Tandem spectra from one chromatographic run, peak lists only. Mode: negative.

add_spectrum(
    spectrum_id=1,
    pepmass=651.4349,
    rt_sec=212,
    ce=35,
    mzs=[651.4353, 281.2473, 591.4808, 311.2212, 339.2057, 615.4573, 171.1021, 291.1945, 326.2332, 209.1175, 369.1792, 641.1309, 398.2334, 331.2008, 135.1691, 115.8906, 108.0589, 329.2322],
    intensities=[10000, 4113, 3835, 3448, 1630, 1415, 927, 807, 678, 676, 587, 556, 550, 546, 519, 517, 509, 509]
)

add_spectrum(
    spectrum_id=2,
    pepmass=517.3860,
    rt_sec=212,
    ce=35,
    mzs=[112.9850, 385.9525, 353.3637, 87.8852, 314.3120, 189.8978, 276.3392],
    intensities=[10000, 7856, 7764, 7515, 7261, 7148, 7036]
)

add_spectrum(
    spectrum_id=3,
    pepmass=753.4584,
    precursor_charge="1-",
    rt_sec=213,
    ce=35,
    mzs=[158.9746, 100.9329, 115.9200, 99.9251, 435.7566, 329.2896, 160.1761, 222.8878],
    intensities=[10000, 8296, 5039, 220, 217, 212, 210, 210]
)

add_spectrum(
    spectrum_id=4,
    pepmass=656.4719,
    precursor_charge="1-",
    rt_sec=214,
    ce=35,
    mzs=[593.4761, 311.2213, 620.4957, 83.0681, 104.8740, 209.1865, 112.8676],
    intensities=[10000, 8262, 5483, 3657, 3440, 3250, 3164]
)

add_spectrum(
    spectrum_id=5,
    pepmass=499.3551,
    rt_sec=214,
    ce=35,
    mzs=[284.7280, 417.7338, 314.0166, 104.9827],
    intensities=[10000, 9585, 8589, 8521]
)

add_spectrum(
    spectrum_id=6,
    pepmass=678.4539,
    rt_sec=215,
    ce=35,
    mzs=[678.4537, 311.2212, 84.0085, 593.4767, 281.2472, 594.4786, 177.9807, 293.2105, 80.1020, 189.0428, 110.9747, 216.9870],
    intensities=[10000, 3677, 3569, 2820, 2415, 740, 513, 450, 421, 402, 395, 367]
)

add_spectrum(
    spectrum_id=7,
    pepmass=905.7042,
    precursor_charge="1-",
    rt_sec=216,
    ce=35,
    mzs=[905.7041, 311.2209, 281.2469, 623.4503, 329.2315, 293.2106, 593.4753, 211.1325, 311.1663, 171.1015, 691.5214, 212.2241, 208.8390, 205.0592, 277.7701, 157.9399, 141.8578, 134.1006],
    intensities=[10000, 4373, 2700, 2107, 1560, 1312, 750, 707, 557, 541, 341, 298, 267, 263, 260, 233, 206, 197]
)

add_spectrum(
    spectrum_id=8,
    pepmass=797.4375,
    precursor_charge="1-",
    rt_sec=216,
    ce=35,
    mzs=[615.4583, 281.2470, 311.2210, 349.2346, 112.9849, 593.4777, 661.4586, 379.2075, 333.2037, 683.4498, 171.1016, 233.1152, 327.9070, 669.5768, 175.0047, 293.2113, 188.0735, 183.8288],
    intensities=[10000, 5654, 4961, 4065, 3379, 2266, 2197, 1389, 1288, 1233, 1127, 1110, 1057, 975, 870, 799, 779, 777]
)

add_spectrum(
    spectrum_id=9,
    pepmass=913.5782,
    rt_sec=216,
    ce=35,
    mzs=[913.5805, 257.1537, 525.4142, 459.2379, 511.7222, 605.3834, 590.9389, 324.2293, 411.1258, 289.1389, 353.1144, 230.8977, 241.2029, 325.2968, 135.9476, 120.9457, 104.9415],
    intensities=[10000, 3147, 1328, 1109, 1093, 1085, 1064, 1063, 1061, 1014, 1001, 995, 961, 951, 722, 685, 625]
)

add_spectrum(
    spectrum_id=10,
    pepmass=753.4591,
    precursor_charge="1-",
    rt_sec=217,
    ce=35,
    mzs=[158.9746, 100.9330, 115.9200, 566.4724, 212.9156, 116.9277, 354.4399, 99.9252],
    intensities=[10000, 7837, 4080, 266, 264, 261, 253, 230]
)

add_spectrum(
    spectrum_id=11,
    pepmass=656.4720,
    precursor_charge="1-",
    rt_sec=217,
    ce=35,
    mzs=[593.4796, 311.2210, 115.8692, 517.7790, 500.8386, 227.1025, 205.9689, 110.1344, 206.9850],
    intensities=[10000, 9907, 5942, 5762, 5430, 5278, 5039, 4570, 4524]
)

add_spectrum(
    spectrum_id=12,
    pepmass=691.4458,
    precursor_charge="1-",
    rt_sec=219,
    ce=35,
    mzs=[96.9594, 96.9689, 645.5282, 627.5187, 112.9850, 420.2671, 222.7730, 578.9082, 530.0446, 590.9249, 180.1366],
    intensities=[10000, 3218, 2341, 1526, 1135, 518, 509, 457, 439, 436, 388]
)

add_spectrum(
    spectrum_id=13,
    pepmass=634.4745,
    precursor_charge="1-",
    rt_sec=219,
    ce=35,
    mzs=[634.4731, 281.2475, 212.1799, 397.8803, 168.9690, 173.8472],
    intensities=[10000, 4595, 3132, 2964, 2856, 2834]
)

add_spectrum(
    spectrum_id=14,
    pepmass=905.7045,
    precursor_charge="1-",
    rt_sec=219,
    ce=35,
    mzs=[905.7053, 311.2211, 281.2471, 623.4503, 329.2314, 293.2105, 593.4771, 211.1327, 311.1666, 171.1016, 864.7063, 237.2515, 776.3539, 715.2507, 293.8066, 318.2355, 413.1554, 633.2005],
    intensities=[10000, 4788, 2600, 2366, 1326, 1024, 991, 620, 546, 470, 421, 384, 367, 352, 347, 317, 317, 315]
)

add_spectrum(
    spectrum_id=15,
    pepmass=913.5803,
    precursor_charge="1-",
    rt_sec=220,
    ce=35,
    mzs=[913.5795, 257.1528, 605.3805, 541.1332, 551.5605, 425.7496, 429.4095, 332.6849, 167.1837, 125.1026],
    intensities=[10000, 1639, 1326, 735, 696, 674, 656, 608, 543, 476]
)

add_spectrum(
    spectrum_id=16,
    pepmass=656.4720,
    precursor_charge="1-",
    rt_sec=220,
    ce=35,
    mzs=[593.4783, 131.0575, 229.1567, 104.8471, 507.5042],
    intensities=[10000, 7280, 7227, 7222, 6841]
)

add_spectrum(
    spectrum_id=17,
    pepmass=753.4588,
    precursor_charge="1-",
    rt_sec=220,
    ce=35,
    mzs=[158.9744, 100.9328, 115.9199, 101.9330, 159.9745, 116.9200, 413.7027, 491.4456, 354.3797, 245.7450, 149.8467, 104.8578, 101.8993, 101.9363],
    intensities=[10000, 8862, 5581, 2705, 1919, 1646, 860, 833, 797, 764, 659, 541, 520, 497]
)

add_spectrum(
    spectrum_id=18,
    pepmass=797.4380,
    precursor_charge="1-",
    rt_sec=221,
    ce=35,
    mzs=[615.4579, 311.2213, 281.2468, 661.4639, 112.9849, 349.2358, 379.2084, 593.4714, 751.4338, 509.1743, 585.1484, 333.2027, 301.1739, 171.1011, 101.0771],
    intensities=[10000, 6899, 6616, 5718, 3989, 2213, 2128, 2124, 1737, 1544, 1541, 1498, 1365, 1281, 647]
)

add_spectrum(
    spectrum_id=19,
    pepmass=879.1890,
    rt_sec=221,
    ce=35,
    mzs=[864.4877, 223.0269, 534.4083, 489.3106, 542.3340, 724.1945, 339.8953, 184.0357, 267.9323, 165.7942, 262.0181, 104.9123, 138.1556, 134.9078, 133.9040, 93.0866],
    intensities=[10000, 9678, 9396, 8847, 8659, 8612, 8353, 8133, 7600, 7506, 7380, 6369, 5675, 5643, 5537, 4267]
)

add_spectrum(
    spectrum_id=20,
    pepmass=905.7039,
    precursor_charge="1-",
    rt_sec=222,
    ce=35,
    mzs=[905.7044, 311.2211, 281.2471, 623.4499, 593.4756, 293.2108, 329.2320, 215.8995, 846.9337, 311.1671, 425.7784, 622.2302, 182.8500, 138.9074, 174.2153, 145.8624, 122.0594, 159.8660],
    intensities=[10000, 4031, 2145, 1752, 1403, 1166, 1041, 391, 385, 379, 373, 357, 274, 268, 257, 256, 246, 244]
)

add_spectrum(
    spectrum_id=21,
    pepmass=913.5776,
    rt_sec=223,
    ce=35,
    mzs=[913.5812, 257.1530, 741.9255, 503.5143, 184.8937, 165.0854, 132.9918, 104.8648],
    intensities=[10000, 3938, 2014, 1879, 1866, 1538, 1406, 1115]
)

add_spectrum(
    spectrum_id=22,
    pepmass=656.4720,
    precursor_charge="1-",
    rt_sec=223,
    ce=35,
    mzs=[173.4096, 173.4004, 311.2214, 122.2489, 302.3855, 218.3845, 199.6017, 122.6607, 211.2447],
    intensities=[10000, 3267, 2429, 1219, 1189, 1152, 1093, 1027, 1024]
)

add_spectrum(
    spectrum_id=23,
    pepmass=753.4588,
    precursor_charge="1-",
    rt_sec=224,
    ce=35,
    mzs=[158.9746, 100.9329, 115.9200, 164.8322, 99.9252, 303.0948, 154.9593],
    intensities=[10000, 7842, 4436, 310, 305, 300, 221]
)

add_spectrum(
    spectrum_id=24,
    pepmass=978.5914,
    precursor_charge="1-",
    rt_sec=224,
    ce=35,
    mzs=[741.3856, 429.1132, 223.9660, 523.0629, 423.7724, 411.2148, 328.1954, 133.0180],
    intensities=[10000, 9668, 8335, 8330, 8003, 7788, 6582, 6367]
)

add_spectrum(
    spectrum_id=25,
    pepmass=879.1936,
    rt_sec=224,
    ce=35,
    mzs=[312.2235, 449.8716, 722.3961, 473.1048, 165.8249, 215.0997, 131.1672, 136.0867],
    intensities=[10000, 9468, 7749, 7095, 6289, 6284, 5596, 5288]
)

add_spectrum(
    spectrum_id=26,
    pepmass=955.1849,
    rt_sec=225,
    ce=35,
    mzs=[241.9942, 209.8291, 165.0398, 104.8823, 323.6720, 132.0976, 198.7660, 108.0522],
    intensities=[10000, 9634, 9341, 9214, 8936, 8682, 8662, 7275]
)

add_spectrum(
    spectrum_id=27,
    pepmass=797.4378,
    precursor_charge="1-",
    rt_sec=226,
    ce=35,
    mzs=[615.4582, 349.2342, 311.2210, 281.2470, 661.4642, 112.9849, 233.1144, 593.4752, 193.0835, 171.1017, 751.4338, 135.1038, 442.1729, 276.7559, 314.9528, 400.7169, 500.7891, 125.1362],
    intensities=[10000, 5332, 4780, 4658, 2803, 2585, 2502, 1871, 1198, 1180, 1050, 1023, 1023, 1022, 944, 931, 884, 840]
)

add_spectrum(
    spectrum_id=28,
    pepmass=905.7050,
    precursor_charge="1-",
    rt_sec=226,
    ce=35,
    mzs=[905.7054, 311.2209, 281.2470, 623.4498, 593.4759, 293.2107, 329.2322, 171.1016, 211.1328, 386.1534, 375.8693, 789.0991, 403.7525, 353.4169, 804.3524, 724.5714, 324.6558, 209.1012],
    intensities=[10000, 4858, 2986, 2644, 1414, 1152, 828, 576, 500, 464, 421, 377, 356, 352, 352, 351, 341, 340]
)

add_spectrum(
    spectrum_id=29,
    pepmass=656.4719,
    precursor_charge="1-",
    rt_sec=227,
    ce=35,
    mzs=[446.1942, 606.6917, 555.7290, 316.9193, 143.9866, 86.9670],
    intensities=[10000, 9590, 9165, 8818, 8374, 7886]
)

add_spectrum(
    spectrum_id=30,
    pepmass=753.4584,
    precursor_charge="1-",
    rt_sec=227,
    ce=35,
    mzs=[158.9745, 100.9329, 115.9199, 115.9241, 590.8787, 192.9535, 190.8026, 141.8244, 109.1429, 133.0487, 100.9823],
    intensities=[10000, 8481, 5415, 964, 825, 808, 640, 627, 499, 475, 384]
)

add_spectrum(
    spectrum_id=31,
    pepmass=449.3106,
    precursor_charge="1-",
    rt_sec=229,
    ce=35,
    mzs=[407.3515, 139.0754, 127.0395, 83.0500, 281.2476, 205.8959, 166.8887, 116.0314, 261.2002, 218.9393],
    intensities=[10000, 4912, 4319, 3733, 3110, 2996, 2859, 2800, 2639, 2561]
)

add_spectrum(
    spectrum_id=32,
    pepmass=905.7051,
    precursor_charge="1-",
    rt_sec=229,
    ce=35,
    mzs=[905.7049, 311.2212, 281.2470, 623.4490, 293.2108, 593.4761, 211.1328, 329.2325, 171.1017, 104.9083, 163.9099, 168.0366, 124.9938, 121.1513],
    intensities=[10000, 5469, 3264, 2070, 1608, 1597, 866, 692, 507, 321, 268, 257, 249, 230]
)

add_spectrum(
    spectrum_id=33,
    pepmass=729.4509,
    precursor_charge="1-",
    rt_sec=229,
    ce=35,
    mzs=[615.4622, 281.2493, 311.2235, 112.9857, 349.2366, 661.4662, 233.1165, 104.8542, 232.1707, 362.8396, 379.2118, 186.9042, 127.0436, 176.9244],
    intensities=[10000, 5820, 4873, 4507, 3027, 1764, 1379, 1008, 995, 994, 883, 823, 820, 785]
)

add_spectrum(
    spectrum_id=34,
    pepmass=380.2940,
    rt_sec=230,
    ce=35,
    mzs=[380.2941, 170.0600, 341.3018, 296.1385, 165.8671, 143.0364, 250.8163, 144.8558, 202.0079],
    intensities=[10000, 283, 272, 260, 234, 228, 225, 213, 206]
)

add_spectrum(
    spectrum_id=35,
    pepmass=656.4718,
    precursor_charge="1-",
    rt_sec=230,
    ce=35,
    mzs=[107.1269, 482.3762, 448.3438, 147.9659, 212.1791, 328.1484, 293.9037],
    intensities=[10000, 9707, 9658, 8604, 8442, 8169, 7998]
)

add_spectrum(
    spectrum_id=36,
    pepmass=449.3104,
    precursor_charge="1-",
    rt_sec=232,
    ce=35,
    mzs=[407.3513, 139.0757, 83.0496, 281.2476, 341.3035, 127.0394, 121.0653, 328.2185, 88.1109, 108.8776],
    intensities=[10000, 6401, 4749, 3643, 3252, 2335, 2200, 2153, 2030, 1827]
)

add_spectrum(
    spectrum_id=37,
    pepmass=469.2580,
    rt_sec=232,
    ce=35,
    mzs=[333.0717, 315.0612, 423.1215, 104.9809, 190.8943, 144.8884, 85.8938, 72.9407, 276.8520, 338.0757, 73.9280, 253.9768, 254.2483],
    intensities=[10000, 6118, 5215, 4893, 4434, 3855, 3762, 3748, 3660, 3623, 3606, 3560, 3230]
)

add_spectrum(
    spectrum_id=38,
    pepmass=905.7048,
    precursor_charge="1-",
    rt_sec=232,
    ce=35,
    mzs=[905.7051, 311.2210, 623.4503, 281.2470, 293.2105, 329.2312, 593.4753, 171.1018, 211.1331, 447.3734, 249.2209, 388.1508, 197.1165, 276.3089, 146.9372, 198.9287, 162.9573, 139.9698],
    intensities=[10000, 4734, 2651, 2334, 1587, 1359, 911, 488, 384, 274, 256, 255, 243, 225, 223, 218, 211, 198]
)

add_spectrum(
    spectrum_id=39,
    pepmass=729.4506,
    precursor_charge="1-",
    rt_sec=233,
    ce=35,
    mzs=[615.4626, 281.2493, 112.9857, 311.2233, 349.2367, 661.4695, 593.4821, 207.1008, 171.1026, 683.4491, 370.3489, 453.4319, 99.0124, 398.0381, 395.4750, 114.0040, 167.9139],
    intensities=[10000, 6206, 5137, 5098, 4424, 3232, 2583, 2451, 2362, 1875, 1420, 1362, 1354, 1168, 1152, 1101, 1078]
)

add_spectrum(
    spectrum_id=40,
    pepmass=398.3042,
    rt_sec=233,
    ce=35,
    mzs=[398.3047, 116.0500, 352.3009, 258.8769, 81.0700, 150.1623, 170.9250, 78.9822, 238.2500],
    intensities=[10000, 1603, 1444, 991, 880, 879, 840, 829, 803]
)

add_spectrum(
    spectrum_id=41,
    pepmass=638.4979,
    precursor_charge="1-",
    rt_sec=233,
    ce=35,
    mzs=[281.2473, 574.4812, 470.9972, 376.1040, 195.8458, 227.9651, 591.7048],
    intensities=[10000, 7007, 3162, 2737, 2708, 2676, 2637]
)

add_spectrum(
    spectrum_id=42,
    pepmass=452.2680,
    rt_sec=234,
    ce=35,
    mzs=[173.4042, 214.5951, 202.0087, 68.9246, 69.2462, 98.6448, 261.3575, 114.3303, 140.4312, 69.7934, 100.3900],
    intensities=[10000, 1497, 1450, 1434, 1417, 1400, 1309, 1270, 1188, 1136, 1127]
)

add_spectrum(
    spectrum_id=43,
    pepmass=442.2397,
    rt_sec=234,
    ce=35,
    mzs=[309.0164, 216.9886, 104.9623, 101.9100],
    intensities=[10000, 9956, 9565, 9048]
)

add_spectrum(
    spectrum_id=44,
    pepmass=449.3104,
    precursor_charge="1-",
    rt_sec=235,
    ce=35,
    mzs=[407.3516, 223.2584, 281.2480, 183.8181, 142.0144, 87.0982],
    intensities=[10000, 9702, 8579, 7983, 7915, 7104]
)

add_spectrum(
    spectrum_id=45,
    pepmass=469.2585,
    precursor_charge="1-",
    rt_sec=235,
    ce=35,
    mzs=[423.1227, 333.0719, 91.0647, 96.0284, 272.9247, 225.9259, 123.0834, 206.0782, 308.2389],
    intensities=[10000, 9893, 3303, 3162, 3049, 2876, 2751, 2703, 2651]
)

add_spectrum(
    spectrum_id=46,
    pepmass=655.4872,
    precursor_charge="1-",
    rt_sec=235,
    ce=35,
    mzs=[127.0757, 154.1702, 158.9455, 547.3777, 272.2849, 293.1411],
    intensities=[10000, 9600, 9375, 9023, 8931, 8589]
)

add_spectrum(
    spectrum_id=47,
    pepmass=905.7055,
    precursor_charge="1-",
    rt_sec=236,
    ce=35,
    mzs=[905.7048, 311.2210, 623.4493, 281.2467, 593.4760, 329.2317, 293.2105, 171.1017, 211.1325, 573.4467, 706.5157, 316.9685, 236.2086, 279.2275, 141.9062, 185.9295, 210.1134, 154.1698],
    intensities=[10000, 5439, 2712, 2603, 1547, 1284, 1259, 914, 467, 431, 318, 293, 278, 251, 228, 219, 215, 206]
)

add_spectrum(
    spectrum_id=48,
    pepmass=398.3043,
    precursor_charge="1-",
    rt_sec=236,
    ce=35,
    mzs=[398.3048, 116.0500, 83.8999, 382.2848, 98.9471, 266.0731, 187.9940, 343.7566],
    intensities=[10000, 2169, 775, 772, 718, 712, 700, 685]
)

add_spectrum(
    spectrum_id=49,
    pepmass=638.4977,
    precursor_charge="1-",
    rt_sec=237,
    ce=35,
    mzs=[281.2474, 574.4818, 358.0203, 373.2132, 387.2545, 290.7813, 203.1206, 191.9559, 158.1885],
    intensities=[10000, 3174, 2153, 2130, 2087, 1959, 1809, 1775, 1631]
)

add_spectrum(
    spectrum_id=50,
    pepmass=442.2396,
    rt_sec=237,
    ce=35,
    mzs=[218.0797, 229.0611, 104.9805, 104.9843, 84.9936, 147.0196, 311.1946],
    intensities=[10000, 9199, 9082, 8960, 8389, 8120, 7827]
)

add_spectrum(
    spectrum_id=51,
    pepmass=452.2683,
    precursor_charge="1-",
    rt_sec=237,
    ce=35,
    mzs=[81.9257, 282.2505, 374.1274, 154.0960, 126.1378],
    intensities=[10000, 9419, 8467, 8086, 7700]
)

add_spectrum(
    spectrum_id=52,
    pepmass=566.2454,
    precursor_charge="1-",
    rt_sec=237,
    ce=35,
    mzs=[158.9745, 100.9330, 115.9201, 247.0911, 483.1853, 104.9505, 439.2716, 447.8264],
    intensities=[10000, 8643, 5020, 963, 933, 923, 892, 883]
)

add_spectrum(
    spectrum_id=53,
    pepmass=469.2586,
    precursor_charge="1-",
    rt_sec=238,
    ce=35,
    mzs=[423.1200, 333.0721, 81.8857, 90.9848],
    intensities=[10000, 9121, 5513, 5454]
)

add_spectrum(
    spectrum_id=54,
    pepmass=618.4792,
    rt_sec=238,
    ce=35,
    mzs=[482.2970, 572.3463, 335.2226, 618.4819, 402.8073, 462.5537, 278.2145],
    intensities=[10000, 7935, 7456, 5669, 3901, 3762, 3657]
)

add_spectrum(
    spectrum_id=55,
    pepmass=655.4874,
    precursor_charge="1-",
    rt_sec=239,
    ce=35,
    mzs=[592.4662, 281.2467, 394.3316, 339.0745, 403.8818, 360.9057, 438.5297, 104.9474, 92.9731, 597.5273, 97.0249, 111.8751, 570.1636],
    intensities=[10000, 9604, 8911, 8906, 8354, 8228, 8208, 7852, 7725, 7661, 7598, 7329, 6948]
)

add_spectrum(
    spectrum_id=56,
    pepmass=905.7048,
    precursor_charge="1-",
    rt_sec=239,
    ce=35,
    mzs=[905.7041, 311.2208, 623.4494, 281.2470, 293.2107, 593.4755, 329.2320, 211.1324, 171.1015, 279.2314, 812.1744, 186.9026, 305.2051, 192.1753, 154.8224, 126.1307, 107.0488, 107.9198],
    intensities=[10000, 5200, 3821, 2615, 1616, 1103, 760, 705, 600, 479, 410, 373, 373, 322, 262, 251, 249, 239]
)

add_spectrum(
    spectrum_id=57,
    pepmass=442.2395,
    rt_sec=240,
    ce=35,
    mzs=[262.9868, 297.2207, 243.2084, 181.1821, 418.9983, 145.0695, 381.0365],
    intensities=[10000, 9956, 9883, 9771, 9644, 9551, 9478]
)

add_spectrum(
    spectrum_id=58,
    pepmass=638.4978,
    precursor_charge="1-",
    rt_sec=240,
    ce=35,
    mzs=[281.2474, 574.4807, 84.9554, 492.8284, 106.9468, 275.7939, 94.0033, 209.2510, 104.9458, 193.9108],
    intensities=[10000, 1959, 1719, 1672, 1594, 1555, 1530, 1523, 1506, 1378]
)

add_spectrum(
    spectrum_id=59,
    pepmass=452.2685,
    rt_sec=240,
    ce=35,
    mzs=[283.3449, 275.0747, 164.0681, 222.2835, 75.9462],
    intensities=[10000, 9316, 9131, 8750, 8325]
)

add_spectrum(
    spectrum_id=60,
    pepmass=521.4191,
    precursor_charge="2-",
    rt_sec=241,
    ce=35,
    mzs=[173.4070, 521.4185, 227.2005, 147.3109, 248.9590, 112.9850, 316.9461, 293.2101, 147.3013, 248.8984, 147.3299, 147.3200, 281.2477, 316.8854, 384.8744, 629.3785, 147.2922, 779.9999],
    intensities=[10000, 9331, 9062, 6152, 5483, 5024, 3706, 3193, 2798, 2676, 2561, 2340, 2238, 1941, 1844, 1780, 1700, 1519]
)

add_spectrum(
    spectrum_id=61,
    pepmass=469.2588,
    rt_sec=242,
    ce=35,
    mzs=[333.0714, 163.1631, 325.0415, 298.7617, 429.8123, 390.0992, 131.8972, 236.0449],
    intensities=[10000, 4346, 3960, 3760, 3738, 3733, 3699, 3428]
)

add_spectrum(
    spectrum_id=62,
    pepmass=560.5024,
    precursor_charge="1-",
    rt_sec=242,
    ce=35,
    mzs=[560.5027, 112.9849, 304.1906, 298.2745, 104.9397, 77.0500, 530.2694, 181.2189, 306.3694, 524.9318, 290.3244],
    intensities=[10000, 1039, 974, 709, 389, 367, 353, 349, 345, 308, 303]
)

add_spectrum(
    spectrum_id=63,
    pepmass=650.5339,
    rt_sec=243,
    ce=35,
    mzs=[650.5344, 590.4770, 209.1177, 416.2410, 436.0436, 174.9543, 337.6764, 200.9404, 446.7186, 276.1048, 219.0809, 223.0578, 104.9671, 111.9519, 139.9783],
    intensities=[10000, 4192, 1188, 817, 760, 724, 674, 668, 646, 634, 632, 595, 591, 585, 582]
)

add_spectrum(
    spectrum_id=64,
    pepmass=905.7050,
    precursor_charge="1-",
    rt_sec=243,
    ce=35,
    mzs=[905.7050, 311.2211, 281.2471, 623.4514, 293.2103, 171.1017, 593.4750, 329.2315, 211.1326, 871.1280, 492.9385, 641.9575, 413.0576, 432.0523, 244.1751, 213.0701, 213.8194, 333.1740],
    intensities=[10000, 7588, 3103, 2466, 1368, 1127, 1100, 928, 623, 554, 508, 479, 475, 469, 410, 408, 385, 379]
)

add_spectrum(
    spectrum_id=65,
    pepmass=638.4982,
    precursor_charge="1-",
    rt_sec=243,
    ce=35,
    mzs=[281.2472, 292.1862, 542.9560, 529.8099, 617.5007, 287.9721, 346.9346, 209.8125],
    intensities=[10000, 3201, 3142, 2991, 2803, 2759, 2590, 2578]
)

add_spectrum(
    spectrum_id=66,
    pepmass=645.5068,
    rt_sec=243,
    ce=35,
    mzs=[363.2524, 281.2474, 645.5078, 345.2417, 295.2259, 599.4641, 434.1154, 611.7542, 313.7715, 423.1767, 412.8095, 532.1826, 397.2645, 499.4995, 216.0413],
    intensities=[10000, 8745, 5903, 3730, 2759, 2654, 1790, 1702, 1694, 1632, 1622, 1569, 1562, 1530, 1421]
)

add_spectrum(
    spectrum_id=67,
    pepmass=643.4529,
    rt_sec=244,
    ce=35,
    mzs=[643.4529, 279.2315, 575.4664, 281.2470, 597.4500, 293.2106, 361.2357, 295.2261, 507.3157, 136.9908, 541.6451, 313.2376, 282.2141, 140.0514, 240.0750, 114.9735, 81.9554, 89.9555],
    intensities=[10000, 7803, 5869, 5527, 5112, 2898, 2378, 2202, 2073, 1584, 1428, 1427, 1311, 1298, 1279, 1226, 1185, 1161]
)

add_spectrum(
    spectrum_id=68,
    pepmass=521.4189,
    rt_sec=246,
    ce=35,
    mzs=[112.9850, 248.9595, 521.4187, 227.2002, 180.9118, 248.8994, 384.8755, 293.2106, 180.9716, 409.6824, 284.7299, 313.8224, 142.9356],
    intensities=[10000, 6406, 3984, 3911, 2644, 2395, 2122, 2114, 2047, 1948, 1868, 1696, 1693]
)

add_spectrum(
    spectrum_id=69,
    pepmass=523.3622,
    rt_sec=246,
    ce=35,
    mzs=[447.3462, 387.3252, 179.0703, 281.2477, 349.3093, 137.0603, 429.3343, 295.2260, 101.0299, 346.3145, 302.2121, 78.0199, 455.0429, 408.1970, 393.2750],
    intensities=[10000, 7109, 3179, 2661, 2637, 1707, 922, 864, 809, 775, 765, 729, 688, 684, 671]
)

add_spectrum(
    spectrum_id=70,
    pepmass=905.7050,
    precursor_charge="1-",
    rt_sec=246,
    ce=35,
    mzs=[905.7048, 311.2212, 623.4506, 281.2472, 293.2104, 593.4744, 329.2311, 171.1017, 531.6696, 211.1328, 845.8141, 182.1645, 227.1937, 201.1118, 241.8201, 179.0206, 150.1471, 104.9281],
    intensities=[10000, 7866, 4160, 3157, 1683, 1252, 1137, 1070, 867, 815, 784, 760, 655, 645, 620, 567, 564, 533]
)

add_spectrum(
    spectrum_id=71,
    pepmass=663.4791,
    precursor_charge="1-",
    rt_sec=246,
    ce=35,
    mzs=[313.2370, 617.4744, 281.2474, 595.4913, 205.0679, 418.6892, 273.9645, 207.0083, 631.5538],
    intensities=[10000, 8960, 5229, 4180, 2021, 1979, 1953, 1848, 1805]
)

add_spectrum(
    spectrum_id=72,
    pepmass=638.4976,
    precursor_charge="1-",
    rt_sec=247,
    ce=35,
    mzs=[281.2476, 592.1523, 275.1455, 235.9741],
    intensities=[10000, 2340, 2256, 2145]
)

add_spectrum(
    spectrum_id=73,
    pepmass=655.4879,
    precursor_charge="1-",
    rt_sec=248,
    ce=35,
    mzs=[171.1017, 330.0441, 418.9612, 425.8403, 89.1029],
    intensities=[10000, 9042, 8720, 8483, 8397]
)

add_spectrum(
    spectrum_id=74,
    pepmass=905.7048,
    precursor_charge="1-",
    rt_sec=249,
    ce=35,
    mzs=[905.7047, 311.2213, 623.4504, 281.2471, 329.2316, 293.2106, 593.4767, 211.1324, 171.1017, 345.3290, 337.8158, 172.1362, 206.9506, 104.9117, 168.8523, 106.0586, 103.1163],
    intensities=[10000, 6641, 3281, 2290, 1754, 1390, 1208, 892, 574, 531, 521, 451, 436, 417, 366, 276, 256]
)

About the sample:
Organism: Homo sapiens
Mass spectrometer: Obitrap ID-X Tribrid
Material: tibial bone
Time: 872 days post-mortem
Decomposition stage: Skeletonised
Clinical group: deceased body donor
Method: HILIC, negative ESI, metabolomics
Data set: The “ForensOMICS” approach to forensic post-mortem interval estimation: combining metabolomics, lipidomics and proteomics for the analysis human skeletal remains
